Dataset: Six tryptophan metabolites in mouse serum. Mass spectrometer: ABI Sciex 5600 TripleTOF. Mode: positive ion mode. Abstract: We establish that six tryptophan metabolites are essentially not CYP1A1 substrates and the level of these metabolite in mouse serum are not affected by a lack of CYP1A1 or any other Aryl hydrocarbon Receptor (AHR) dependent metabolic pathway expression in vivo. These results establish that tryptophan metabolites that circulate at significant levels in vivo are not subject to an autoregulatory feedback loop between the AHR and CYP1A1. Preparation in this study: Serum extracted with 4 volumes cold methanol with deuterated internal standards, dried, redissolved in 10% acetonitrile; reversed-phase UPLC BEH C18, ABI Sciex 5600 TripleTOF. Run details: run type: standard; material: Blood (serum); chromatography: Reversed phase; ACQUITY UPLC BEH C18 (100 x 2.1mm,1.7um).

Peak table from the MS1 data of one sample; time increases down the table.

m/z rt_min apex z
297.167 9.54 7.6e1 -
337.109 9.54 6.3e1 -
186.980 9.54 6.2e1 -
111.010 9.58 8.5e1 -
97.954 9.58 7.1e1 -
293.197 9.62 3.0e2 -
429.246 9.62 2.4e2 -
390.259 9.62 2.0e2 -
249.180 9.62 1.3e2 -
321.131 9.62 1.1e2 -
160.963 9.62 9.7e1 -
289.121 9.62 9.1e1 -
121.968 9.62 9.0e1 -
393.209 9.62 8.0e1 -
200.097 9.62 7.9e1 -
141.937 9.62 5.9e1 -
183.136 9.66 1.2e3 -
315.177 9.66 9.3e2 1
806.572 9.66 5.7e2 -
313.160 9.66 5.7e2 -
431.262 9.66 4.7e2 -
445.278 9.66 3.7e2 -
343.173 9.66 3.4e2 -
760.576 9.66 2.8e2 -
525.364 9.66 2.8e2 -
256.080 9.66 2.6e2 -
234.098 9.66 2.6e2 -
309.131 9.66 2.4e2 -
269.136 9.66 2.3e2 -
235.133 9.66 2.1e2 -
161.095 9.66 2.0e2 -
410.281 9.66 1.9e2 -
274.170 9.66 1.9e2 -
69.044 9.66 1.1e2 -
260.886 9.66 1.1e2 -
157.122 9.66 1.0e2 -
116.973 9.66 5.8e1 -
128.950 9.70 4.2e2 -
295.853 9.70 8.6e1 -
278.895 9.70 5.4e1 -
213.147 9.74 1.1e2 -
195.134 9.74 8.3e1 -
296.863 9.78 7.1e1 -
239.126 9.82 1.5e2 -
283.116 9.82 1.2e2 -
237.865 9.82 1.2e2 -
357.265 9.82 1.2e2 -
125.963 9.82 1.1e2 -
285.170 9.82 1.0e2 -
223.987 9.82 9.1e1 -
553.362 9.82 8.5e1 -
226.180 9.82 6.9e1 -
194.118 9.86 3.9e2 -
267.124 9.86 2.7e2 -
151.035 9.86 2.3e2 -
445.242 9.86 2.1e2 -
351.103 9.86 2.0e2 -
294.861 9.86 2.0e2 -
368.273 9.86 1.9e2 -
327.141 9.86 1.8e2 -
399.207 9.86 1.6e2 -
277.105 9.86 1.6e2 -
403.231 9.86 1.3e2 -
484.348 9.86 1.2e2 -
210.936 9.86 1.2e2 -
103.955 9.86 1.2e2 -
313.143 9.86 1.1e2 -
367.174 9.86 1.0e2 -
155.069 9.86 1.0e2 -
255.086 9.86 9.6e1 -
301.139 9.86 9.3e1 -
503.315 9.86 9.0e1 -
245.100 9.86 6.3e1 -
383.204 9.90 9.0e1 -
373.100 9.90 5.8e1 -
426.309 9.98 1.6e2 -
315.141 9.98 1.1e2 -
294.865 9.98 9.0e1 -
389.251 10.02 1.3e3 -
299.110 10.02 6.2e2 -
275.161 10.02 1.7e2 -
385.222 10.02 1.3e2 -
251.163 10.02 1.2e2 -
153.127 10.02 1.1e2 -
367.268 10.06 5.8e2 -
67.021 10.06 4.2e2 -
73.028 10.06 4.2e2 -
251.185 10.06 2.8e2 -
258.887 10.06 2.7e2 -
305.159 10.06 2.5e2 -
337.223 10.06 2.3e2 -
250.179 10.06 2.2e2 -
271.116 10.06 1.9e2 -
91.013 10.06 1.9e2 -
135.065 10.06 1.5e2 -
154.966 10.06 1.4e2 -
183.064 10.06 1.4e2 -
225.912 10.06 1.3e2 -
468.324 10.06 1.2e2 -
82.014 10.06 1.1e2 -
